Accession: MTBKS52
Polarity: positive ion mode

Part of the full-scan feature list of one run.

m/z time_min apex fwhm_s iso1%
117.937 3.69 9.9e0 3 -
112.957 3.69 9.2e0 5 -
114.969 3.70 1.3e1 5 -
112.015 3.70 1.2e1 7 -
111.020 3.71 2.9e1 24 -
109.023 3.71 3.0e0 4 -
110.014 3.72 1.7e1 4 -
137.964 3.72 4.1e0 3 -
100.509 3.73 8.1e0 10 -
141.959 3.74 3.0e1 5 -
149.956 3.75 5.1e0 4 -
114.973 3.75 1.5e1 8 -
115.965 3.75 1.2e1 5 -
130.008 3.75 1.1e1 3 -
126.954 3.76 6.1e0 4 -
263.136 3.77 8.1e0 4 -
258.888 3.78 3.0e0 4 -
1163.292 3.79 2.8e1 3 -
1794.356 3.79 2.1e1 2 -
686.064 3.79 7.1e0 4 -
621.099 3.79 3.0e0 5 -
1216.221 3.80 3.4e1 3 -
609.109 3.80 3.2e1 3 -
293.117 3.80 3.0e1 3 -
564.152 3.80 2.9e1 5 -
675.102 3.80 2.4e1 4 -
636.080 3.80 2.2e1 4 -
154.995 3.81 9.1e0 4 -
156.968 3.82 7.9e0 10 -
111.984 3.84 1.1e1 7 -
115.966 3.84 9.6e0 5 -
100.012 3.84 5.1e0 4 -
115.969 3.85 1.0e1 5 -
172.002 3.85 7.5e0 6 -
110.019 3.86 9.1e0 5 -
600.110 3.87 3.3e1 2 -
302.203 3.87 9.1e0 4 -
1184.249 3.88 9.4e0 5 -
528.038 3.88 8.1e0 2 -
660.073 3.89 1.0e1 3 -
100.511 3.90 6.1e0 6 -
659.115 3.91 1.0e1 4 -
1221.311 3.92 2.4e1 2 67
545.040 3.92 2.3e1 4 -
139.989 3.92 7.1e0 3 -
112.959 3.93 1.4e1 3 -
635.122 3.93 1.0e1 5 -
158.002 3.94 2.0e1 4 -
114.076 3.94 6.1e0 11 -
110.017 3.95 1.3e1 7 -
112.019 3.95 1.1e1 9 -
145.048 3.95 5.1e0 3 -
113.964 3.96 4.0e1 6 -
141.959 3.98 2.8e1 2 -
597.156 3.98 1.4e1 5 -
112.965 3.99 1.0e1 4 -
111.984 4.00 1.4e1 4 -
727.001 4.00 7.3e0 3 -
394.200 4.00 6.1e0 5 -
171.998 4.01 1.5e1 3 -
145.930 4.02 1.5e1 4 -
117.937 4.02 8.1e0 4 -
110.022 4.03 7.1e0 5 -
141.963 4.03 3.1e1 6 -
661.328 4.03 1.1e1 3 -
130.009 4.03 1.0e1 7 -
100.509 4.04 8.1e0 5 -
393.190 4.05 6.1e0 4 -
182.975 4.05 5.1e0 7 -
1748.373 4.06 3.9e1 3 -
1746.361 4.06 2.5e1 3 -
1186.238 4.06 2.4e1 3 -
112.017 4.06 9.1e0 5 -
659.085 4.07 2.0e1 3 -
431.254 4.08 1.6e1 3 -
729.195 4.08 7.1e0 5 -
293.070 4.10 2.3e1 5 -
184.987 4.10 6.1e0 4 -
322.177 4.11 2.4e1 3 -
114.975 4.12 7.1e0 9 -
112.015 4.13 1.4e1 6 -
100.512 4.14 6.2e0 4 -
610.259 4.14 1.7e1 6 -
145.929 4.14 1.4e1 3 -
956.117 4.14 1.2e1 4 -
569.174 4.15 3.8e1 4 -
330.552 4.16 3.2e1 3 -
665.071 4.16 2.9e1 5 -
592.609 4.16 2.3e1 3 -
159.100 4.19 1.4e1 4 -
158.004 4.20 2.1e1 8 -
110.021 4.20 1.5e1 12 -
115.967 4.20 1.0e1 10 -
177.058 4.21 2.2e1 3 -
598.163 4.21 2.1e1 2 -
154.994 4.22 8.1e0 7 -
330.238 4.23 1.7e1 3 -
593.146 4.25 1.5e1 4 -
186.956 4.26 3.2e1 17 -
581.157 4.27 1.1e1 5 -
